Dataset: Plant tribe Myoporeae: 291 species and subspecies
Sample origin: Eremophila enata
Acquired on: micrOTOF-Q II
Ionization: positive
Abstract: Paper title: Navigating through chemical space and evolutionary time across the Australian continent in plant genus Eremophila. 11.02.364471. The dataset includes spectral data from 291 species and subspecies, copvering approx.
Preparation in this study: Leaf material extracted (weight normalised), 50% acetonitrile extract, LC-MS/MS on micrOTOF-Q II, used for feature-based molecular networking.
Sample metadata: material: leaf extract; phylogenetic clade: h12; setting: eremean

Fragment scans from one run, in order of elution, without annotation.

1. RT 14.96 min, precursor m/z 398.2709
>50%	303.2298
15-50%	123.1163 285.2202 304.2335 321.2415 267.2117
<15%	109.0996 121.1002 95.0852 257.2230

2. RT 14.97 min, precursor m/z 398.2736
>50%	303.2295
15-50%	123.1150 321.2427 285.2207 304.2347 109.1000 95.0844
<15%	267.2077 149.1326 147.1175

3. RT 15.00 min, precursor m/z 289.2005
>50%	159.1140
15-50%	160.1214 133.0985 173.1317
<15%	215.1760 81.0668 105.0685 174.1348 115.0733 135.1142

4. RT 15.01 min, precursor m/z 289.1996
>50%	159.1165
15-50%	115.0761 160.1187 147.1102 105.0688 95.0811 133.0983 243.1700 145.0994
<15%	131.0838

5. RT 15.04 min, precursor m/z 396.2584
>50%	303.2281 301.2155
15-50%	121.0984 123.1146 267.2073 321.2417 285.2264 95.0841 109.1008
<15%	133.1010

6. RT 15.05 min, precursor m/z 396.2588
>50%	303.2305
15-50%	301.2133 123.1160 285.2207 133.0994 321.2343 81.0672 187.1485
<15%	107.0890 121.1009

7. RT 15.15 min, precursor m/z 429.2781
>50%	133.0998
15-50%	303.2325 127.0751
<15%	134.1018 128.0698 81.0672 95.0844 109.0673 209.1953 269.1863

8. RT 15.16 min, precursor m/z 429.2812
>50%	133.1012
15-50%	303.2292
<15%	127.0731 304.2273 134.1033 109.0637 161.1268 147.1157 95.0860 105.0686

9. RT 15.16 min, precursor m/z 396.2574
>50%	301.2129
15-50%	302.2231 303.2317 133.0994
<15%	255.2165 159.1147 95.0861 321.2464 201.1623 205.1176

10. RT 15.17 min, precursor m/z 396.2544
>50%	301.2144
15-50%	133.1001 255.2116 302.2169
<15%	95.0873 205.1263 145.0990 303.2340 107.0849 283.2063

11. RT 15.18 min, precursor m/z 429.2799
>50%	133.1005
15-50%	303.2319
<15%	134.1066 304.2379 127.0741 109.0662 195.1327 161.1266 81.0667 147.1102

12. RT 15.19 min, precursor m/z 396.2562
>50%	301.2135
15-50%	133.1003 255.2137 302.2151
<15%	205.1197 201.1637 147.1166 95.0848 227.1791 189.1617

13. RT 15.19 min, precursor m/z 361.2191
>50%	133.1001
15-50%	301.2127 255.2112 147.1127 95.0838 245.1493 107.0828
<15%	161.1270 159.1177 205.1172

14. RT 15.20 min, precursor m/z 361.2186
>50%	133.0995
15-50%	301.2128
<15%	201.1602 134.1061 95.0865 145.0983 302.2150 107.0830 255.2111 91.0517

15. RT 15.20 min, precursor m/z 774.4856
>50%	301.2154 396.2726
15-50%	361.2354 302.2169 397.2759
<15%	362.2426 398.2708 315.2275 343.2224 255.2130

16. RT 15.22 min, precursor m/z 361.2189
>50%	133.0994
15-50%	301.2165 255.2069
<15%	134.1023 147.1150 105.0695 201.1653 95.0867 159.1135 302.2213

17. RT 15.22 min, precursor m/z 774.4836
>50%	301.2144 396.2736
15-50%	361.2340 302.2159 397.2786
<15%	362.2379 343.2187 398.2758

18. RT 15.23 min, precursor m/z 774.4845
>50%	301.2144 396.2733
15-50%	361.2350 302.2149 397.2733
<15%	362.2397 343.2278 398.2727 303.2208

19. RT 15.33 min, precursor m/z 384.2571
>50%	303.2316 133.1008
15-50%	304.2357
<15%	95.0841 207.1336 285.2225 173.1319 267.2119 147.1119 134.1043

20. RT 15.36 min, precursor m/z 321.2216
>50%	133.1005
15-50%	303.2326 147.1140 135.1153 95.0857 275.2345 81.0681 119.0837 159.1150 173.1292

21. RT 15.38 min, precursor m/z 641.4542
>50%	303.2299
15-50%	321.2405 304.2338
<15%	604.4543 133.1005 285.2211 275.2352 291.2298 621.4428 603.4326

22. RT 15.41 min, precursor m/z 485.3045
>50%	467.3144
15-50%	468.3171 191.1422 421.3109 149.1292
<15%	257.1797 449.2977 205.1568 150.1384 469.3175

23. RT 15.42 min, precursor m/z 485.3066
>50%	467.3093
15-50%	468.3178 191.1395 421.2997
<15%	439.3165 469.3135 187.1482 149.1268 257.1810 233.1593

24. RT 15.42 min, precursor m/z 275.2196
>50%	159.1162
15-50%	133.1000 81.0677
<15%	160.1193 83.0849 91.0598 105.0676 149.1483 147.1326 93.0663

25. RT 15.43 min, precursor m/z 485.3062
>50%	467.3103
15-50%	468.3132 421.3014
<15%	449.3068 357.2318 257.1874 403.2890 189.1561 469.3286 191.1420

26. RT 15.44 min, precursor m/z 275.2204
>50%	159.1165
<15%	160.1242 133.0970 107.0863 93.0686 149.1268 119.0870 145.0991 95.0813 105.0723

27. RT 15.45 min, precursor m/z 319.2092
>50%	159.1165 275.2366
15-50%	229.1916 111.0787 133.1004 95.0839 163.1458 107.0844 81.0692 161.1323

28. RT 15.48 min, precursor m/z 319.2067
>50%	159.1150 111.0787 275.2386
15-50%	163.1452 133.1009 229.1892 81.0695 109.0999 95.0843 135.1174

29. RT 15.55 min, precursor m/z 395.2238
>50%	153.0896
15-50%	107.0848 163.0747 135.0779 109.1003 137.1326 181.0828 81.0685 317.2105 125.0947

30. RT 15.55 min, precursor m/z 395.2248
>50%	153.0906
15-50%	107.0846 135.0804 109.1001 163.0744 133.1001 81.0691 95.0853 181.0856 317.2064

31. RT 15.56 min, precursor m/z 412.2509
>50%	153.0891 317.2081 163.0733
15-50%	335.2195 299.2006 181.0867 135.0793 137.1325 81.0698 133.0989

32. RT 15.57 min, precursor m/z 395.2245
>50%	153.0900
15-50%	107.0844 135.0793 163.0744 109.0994 133.0995 121.1002 317.2116 95.0845 123.1156

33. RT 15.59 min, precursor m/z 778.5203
>50%	398.2889 303.2314
15-50%	399.2951 304.2324
<15%	398.2226 766.4384 363.2606

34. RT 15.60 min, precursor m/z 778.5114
>50%	303.2297 398.2882
15-50%	304.2299 399.2926
<15%	400.3293 400.2751 398.1960 363.2479 576.4269

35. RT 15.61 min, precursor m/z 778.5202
>50%	303.2292 398.2901
15-50%	399.2971 304.2350
<15%	363.2744 84.0816 133.0927 625.4888

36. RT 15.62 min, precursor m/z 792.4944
>50%	395.2419
15-50%	396.2454 303.2315 398.2830
<15%	412.2831 398.3387 304.2385 399.2910 317.2161 397.2386

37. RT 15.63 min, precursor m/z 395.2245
>50%	153.0896 107.0846
15-50%	135.0790 81.0692 163.0736 133.1003 121.0985 317.2061 95.0845 109.0994

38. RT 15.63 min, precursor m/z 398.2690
>50%	303.2294 133.0997
15-50%	304.2347
<15%	207.1346 109.1002 153.0889 147.1125 107.0829 285.2186 195.1360

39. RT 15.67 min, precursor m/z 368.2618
>50%	273.2186 133.1004
15-50%	255.2094 274.2221 215.1810 95.0859 159.1165
<15%	81.0672 121.0997 135.1158

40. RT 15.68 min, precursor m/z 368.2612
>50%	273.2216 133.1017
15-50%	255.2121 215.1770 274.2289
<15%	107.0837 147.1151 161.1374 134.1012 199.1496

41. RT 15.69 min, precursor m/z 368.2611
>50%	273.2215 133.1005
15-50%	215.1788 274.2196 255.2119
<15%	159.1148 139.1107 147.1151 199.1458 134.1056

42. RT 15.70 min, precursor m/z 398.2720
>50%	303.2308
15-50%	133.0999 304.2362
<15%	207.1370 95.0852 195.1381 285.2186 147.1156 109.0998 93.0690

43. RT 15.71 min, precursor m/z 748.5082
>50%	273.2195 303.2295 368.2780
15-50%	274.2244 398.2870
<15%	369.2810 304.2297 350.2694 399.2833 363.2500

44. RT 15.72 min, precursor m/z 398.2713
>50%	303.2295
15-50%	133.1001 304.2344
<15%	207.1377 134.1010 195.1335 95.0841 285.2169 147.1127 209.1512

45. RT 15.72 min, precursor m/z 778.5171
>50%	303.2305
15-50%	398.2887 304.2335
<15%	399.2929 363.2508 380.2789 305.2403

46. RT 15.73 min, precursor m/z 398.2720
>50%	303.2303
15-50%	133.1007 304.2345
<15%	207.1352 134.1037 285.2180 195.1360 147.1180 95.0861 209.1513

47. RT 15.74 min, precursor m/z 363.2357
>50%	133.0982
15-50%	303.2314
<15%	134.1006 147.1176 161.1304 145.0979 95.0840 93.0708 81.0699 195.1332

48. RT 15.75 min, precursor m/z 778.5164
>50%	303.2303
15-50%	398.2881 304.2337
<15%	399.2914 380.2782 363.2523

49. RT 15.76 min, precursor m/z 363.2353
>50%	133.1001
15-50%	303.2360
<15%	134.1047 147.1176 247.1613 95.0900 105.0684 121.0955 119.0830 177.1210

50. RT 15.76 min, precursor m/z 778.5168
>50%	303.2305
15-50%	398.2891 304.2343
<15%	399.2933 380.2782 363.2524

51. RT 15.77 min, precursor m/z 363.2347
>50%	133.1009
15-50%	303.2327
<15%	95.0857 304.2304 105.0681 134.1012 147.1196 123.1167 151.1068 247.1620

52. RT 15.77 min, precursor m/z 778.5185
>50%	303.2301
15-50%	398.2874 304.2338
<15%	399.2927 380.2750 363.2509

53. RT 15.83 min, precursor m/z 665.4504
>50%	303.2319
15-50%	304.2371
<15%	257.2243 179.1063 233.1568 285.2192 133.1007 247.1735 83.0849 123.1205

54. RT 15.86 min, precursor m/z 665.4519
>50%	303.2298
15-50%	304.2340 257.2259
<15%	233.1498 179.1029 285.2202 247.1694 83.0835 123.1139 221.1553

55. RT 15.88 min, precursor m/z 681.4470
>50%	319.2254 303.2306
15-50%	301.2146 320.2269 304.2332
<15%	259.2052 273.2193 302.2148 255.2088 133.1018

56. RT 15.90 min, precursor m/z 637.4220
>50%	319.2256 301.2150
15-50%	320.2300 259.2038 273.2199
<15%	302.2187 255.2106 241.1952 121.0638 283.2053

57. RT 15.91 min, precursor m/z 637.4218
>50%	319.2252 301.2139
15-50%	320.2296 273.2191 259.2035
<15%	302.2166 255.2092 121.0643 241.1976 283.2036

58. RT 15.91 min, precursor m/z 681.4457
>50%	319.2254 303.2301 301.2142
15-50%	320.2284 304.2356
<15%	273.2189 259.2031 302.2174 133.1010 255.2084

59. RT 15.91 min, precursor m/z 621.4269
>50%	303.2303 257.2269 319.2253
15-50%	301.2124 247.1677 259.2039 233.1558 179.1041 273.2225 83.0841

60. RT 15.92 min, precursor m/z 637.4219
>50%	319.2253 301.2142
15-50%	273.2200 320.2277 259.2048
<15%	302.2196 241.1956 255.2097 121.0645 283.2048

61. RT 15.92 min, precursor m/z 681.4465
>50%	319.2254 303.2307 301.2148
15-50%	320.2262 304.2357 273.2205
<15%	259.2061 133.1014 302.2198 241.1917

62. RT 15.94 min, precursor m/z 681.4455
>50%	319.2242 303.2289 301.2142
15-50%	320.2278 304.2337
<15%	273.2207 302.2168 133.0997 259.2066 255.2090

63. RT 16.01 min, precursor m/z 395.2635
>50%	303.2318 133.1007
<15%	376.2557 109.0980 95.0842 207.1336 147.1164 119.0838 285.2201 161.1304

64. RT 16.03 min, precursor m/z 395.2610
>50%	303.2292
15-50%	133.1009
<15%	123.1151 376.2580 109.0998 135.1139 95.0836 121.0972 207.1331 285.2171

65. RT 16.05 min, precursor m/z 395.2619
>50%	303.2308
15-50%	133.1020
<15%	123.1169 95.0857 301.2143 81.0711 121.0977 109.1005 321.2405 207.1398

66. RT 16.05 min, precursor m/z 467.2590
>50%	301.2155 133.1006
15-50%	302.2201 283.2029 319.2288
<15%	303.2284 134.0993 145.0962 185.1309 165.0541

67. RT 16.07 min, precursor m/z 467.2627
>50%	301.2131
15-50%	133.0993 302.2188
<15%	145.0980 303.2291 131.0468 319.2333 283.2097 131.0857 105.0330

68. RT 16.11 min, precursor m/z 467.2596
>50%	301.2151
15-50%	133.1008 302.2167
<15%	283.2026 319.2240 131.0844 145.0994 207.1390 199.1479 255.2064

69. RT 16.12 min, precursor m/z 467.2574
>50%	301.2148
15-50%	302.2172 133.0989
<15%	283.2068 319.2243 145.1000 131.0470 207.1352 131.0837 199.1453

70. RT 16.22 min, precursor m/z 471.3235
>50%	425.3354 177.1600 235.1653 189.1610 453.3263
15-50%	176.1476 175.1555 407.3302 201.1643 203.1804

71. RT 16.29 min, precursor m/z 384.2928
>50%	289.2511
15-50%	133.0999 290.2540
<15%	147.1173 105.0689 189.1659 215.1848 107.0821 175.1479 271.2403

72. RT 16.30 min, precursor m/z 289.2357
>50%	133.0997
15-50%	95.0842 105.0686 81.0685 107.0853
<15%	93.0701 109.1008 134.1042 145.0995 173.1316

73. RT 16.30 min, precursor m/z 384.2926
>50%	289.2508 133.1006
15-50%	290.2523
<15%	189.1619 271.2373 81.0683 175.1457 193.1545 105.0718 216.1768

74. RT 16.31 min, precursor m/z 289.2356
>50%	133.0999
15-50%	95.0847 81.0689 105.0686 93.0700
<15%	147.1140 107.0835 91.0549 119.0836 134.1022

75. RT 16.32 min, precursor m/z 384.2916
>50%	289.2505 133.1003
15-50%	290.2532
<15%	95.0836 81.0682 175.1458 193.1587 271.2417 99.0807 134.1024

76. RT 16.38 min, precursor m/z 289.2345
>50%	133.0997
15-50%	95.0843 81.0677 105.0717 107.0862
<15%	147.1148 119.0858 109.1011 134.1046 93.0712

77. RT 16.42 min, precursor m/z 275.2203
>50%	159.1148
15-50%	160.1182
<15%	105.0685 95.0844 119.0825 91.0530 131.0861 145.1025 187.1445 229.1985

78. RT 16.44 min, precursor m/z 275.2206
>50%	159.1153
<15%	160.1190 81.0680 105.0695 91.0539 107.0849 145.1000 173.1295 133.1005 131.0834

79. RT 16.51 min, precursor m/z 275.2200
>50%	159.1154
15-50%	160.1212
<15%	105.0698 145.0999 95.0849 81.0678 119.0855 131.0840 91.0528 173.1330

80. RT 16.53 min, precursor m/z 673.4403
>50%	339.2512 655.4561 321.2408 303.2309
15-50%	656.4641 317.2079 637.4506 335.2234 322.2435 285.2187

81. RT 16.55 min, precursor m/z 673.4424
>50%	655.4514 339.2519 321.2415
15-50%	656.4534 303.2308 317.2106 340.2539 637.4465 271.2019 285.2164

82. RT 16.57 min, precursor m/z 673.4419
>50%	339.2500 655.4507 321.2422
15-50%	303.2283 656.4564 317.2087 340.2512 285.2189 271.2041 304.2336

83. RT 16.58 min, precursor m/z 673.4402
>50%	655.4516 339.2515 303.2313 321.2420
15-50%	656.4547 317.2092 340.2504 335.2182 271.2041 285.2201

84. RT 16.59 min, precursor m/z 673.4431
>50%	339.2503 655.4491
15-50%	656.4596 321.2372 303.2284 317.2099 340.2545 637.4440 285.2202
<15%	322.2379

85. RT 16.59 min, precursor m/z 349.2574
>50%	133.0979
15-50%	81.0693 271.2430 331.2588 175.1541 95.0884
<15%	147.1113 215.1818 91.0516 159.1172

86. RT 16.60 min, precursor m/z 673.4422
>50%	339.2494 655.4551 321.2426
15-50%	303.2297 656.4571 340.2542 317.2095 285.2223 335.2214 322.2428

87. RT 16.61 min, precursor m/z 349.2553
>50%	133.0997
15-50%	95.0855 107.0847 271.2347 187.1490 331.2527 81.0683 215.1812
<15%	173.1314 135.1142

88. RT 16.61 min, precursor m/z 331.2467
>50%	133.1003
15-50%	91.0546 119.0855 105.0652
<15%	95.0855 93.0687 134.1037 187.1420 81.0722 163.1441

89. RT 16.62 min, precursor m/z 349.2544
>50%	133.0997
15-50%	81.0683 271.2415 135.1135 105.0678 95.0871 145.0985
<15%	147.1184 107.0848 159.1163

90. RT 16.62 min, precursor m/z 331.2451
>50%	133.1017
15-50%	81.0673 134.1043 119.0831 145.0989
<15%	95.0865 173.1275 161.1299 187.1493 107.0842

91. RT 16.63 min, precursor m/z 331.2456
>50%	133.1006
15-50%	105.0685 95.0842
<15%	134.0998 109.1002 67.0519 81.0694 159.1205 215.1752 145.0995

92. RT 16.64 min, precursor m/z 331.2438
>50%	133.1008
15-50%	81.0685 147.1150 105.0675 95.0871
<15%	134.1046 159.1156 107.0864 79.0523 175.1462

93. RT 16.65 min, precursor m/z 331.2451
>50%	133.0995
15-50%	95.0854 81.0696
<15%	134.1061 119.0832 105.0666 145.1034 109.1010 131.0816 107.0855

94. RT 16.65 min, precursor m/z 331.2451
>50%	133.1008
15-50%	81.0678 95.0831
<15%	145.0958 134.1025 187.1446 93.0686 105.0676 159.1144 109.0990

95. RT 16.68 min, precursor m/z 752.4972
>50%	735.4930
15-50%	736.4893 717.4836 339.2525
<15%	718.4800 319.2160 737.5142 736.7156 379.2486 699.4800

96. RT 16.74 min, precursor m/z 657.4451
>50%	339.2508 639.4615 303.2298 321.2376 301.2102
15-50%	640.4561 621.4468 285.2190 255.2126 273.2159

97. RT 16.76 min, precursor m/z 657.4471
>50%	339.2484 639.4596 321.2375 303.2295 301.2127
15-50%	640.4579 621.4465 340.2534 285.2194 255.2088

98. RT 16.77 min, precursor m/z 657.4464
>50%	639.4598 339.2513 321.2411 303.2300
15-50%	640.4600 301.2158 621.4434 340.2558 622.4455 304.2347

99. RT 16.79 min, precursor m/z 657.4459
>50%	639.4573 339.2525 303.2306 301.2166 321.2412 640.4593
15-50%	621.4440 340.2549 285.2197 622.4514

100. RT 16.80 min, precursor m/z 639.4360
>50%	603.4391 621.4573 285.2140 604.4330
15-50%	301.2179 303.2279 273.2172 133.1007 622.4533 255.2082

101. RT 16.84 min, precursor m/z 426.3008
>50%	303.2272
15-50%	133.1001 304.2309
<15%	257.1837 285.2083 109.0969 161.1303 95.0851 195.1367 173.1301

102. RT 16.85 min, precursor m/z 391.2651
>50%	133.1004
15-50%	376.2578 303.2284
<15%	147.1125 304.2489 173.1481 95.0817 134.1012 105.0638 303.3178

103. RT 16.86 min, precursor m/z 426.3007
>50%	303.2304
15-50%	133.0994 304.2309 257.1873
<15%	207.1340 95.0832 147.1147 258.1913 229.1870 136.1137

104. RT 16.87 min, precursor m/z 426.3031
>50%	303.2309
15-50%	133.1004 304.2309 257.1880 207.1338
<15%	95.0824 159.1144 134.0999 109.0979 229.1896

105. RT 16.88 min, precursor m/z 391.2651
>50%	133.0996
15-50%	303.2301 376.2601 134.1026 304.2416
<15%	147.1142 95.0836 377.2630 109.0970 207.1290

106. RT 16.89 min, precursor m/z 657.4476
>50%	639.4601 339.2503 640.4608 303.2295
15-50%	321.2374 621.4419 285.2212 301.2193 340.2552 317.2065

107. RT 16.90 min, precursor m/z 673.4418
>50%	339.2484 655.4466 303.2283
15-50%	656.4605 321.2440 317.2083 637.4437 271.2029 335.2201 340.2591

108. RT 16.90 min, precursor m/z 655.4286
>50%	639.4567 303.2291 619.4287 621.4446 339.2487 301.2128
15-50%	317.2071 321.2425 637.4333 285.2218

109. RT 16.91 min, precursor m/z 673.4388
>50%	655.4486 339.2502 303.2286
15-50%	321.2409 656.4483 637.4387 317.2090 335.2141 285.2183
<15%	619.4252

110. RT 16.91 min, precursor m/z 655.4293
>50%	619.4311 639.4555 317.2066 637.4417 285.2208 620.4369 339.2521 303.2289
15-50%	621.4443 321.2408

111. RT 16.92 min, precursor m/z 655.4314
>50%	619.4344 317.2077 285.2187 639.4626 637.4385 620.4363 303.2341
15-50%	271.2054 335.2177 638.4365

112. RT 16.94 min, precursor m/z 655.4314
>50%	619.4329 317.2090 303.2304 637.4416 285.2200
15-50%	620.4254 639.4518 271.2040 321.2430 621.4434

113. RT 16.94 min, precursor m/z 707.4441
>50%	339.2488 671.4496 369.2258
15-50%	319.2285 303.2267 340.2549 672.4462 285.2174 369.2859 321.2342

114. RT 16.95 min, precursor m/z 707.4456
>50%	339.2483
15-50%	671.4481 319.2208 369.2253 672.4512 303.2258 321.2381 285.2300 689.4624 340.2558

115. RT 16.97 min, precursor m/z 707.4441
>50%	339.2511 671.4432
15-50%	369.2316 319.2311 340.2490 321.2385 689.4650 303.2300 285.2227 672.4547

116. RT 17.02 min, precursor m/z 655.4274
>50%	619.4317 317.2063 637.4512
15-50%	620.4286 335.2166 285.2198 271.2060 638.4527 133.0982 275.1991

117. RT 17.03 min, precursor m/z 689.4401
>50%	303.2267
15-50%	387.2367 304.2347 337.2300
<15%	339.2438 133.0993 369.2213 388.2389 315.1902 351.2157

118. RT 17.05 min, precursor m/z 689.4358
>50%	303.2301
15-50%	387.2396 304.2316 133.1006
<15%	301.2172 388.2493 339.2550 351.2042 333.2038 337.2434
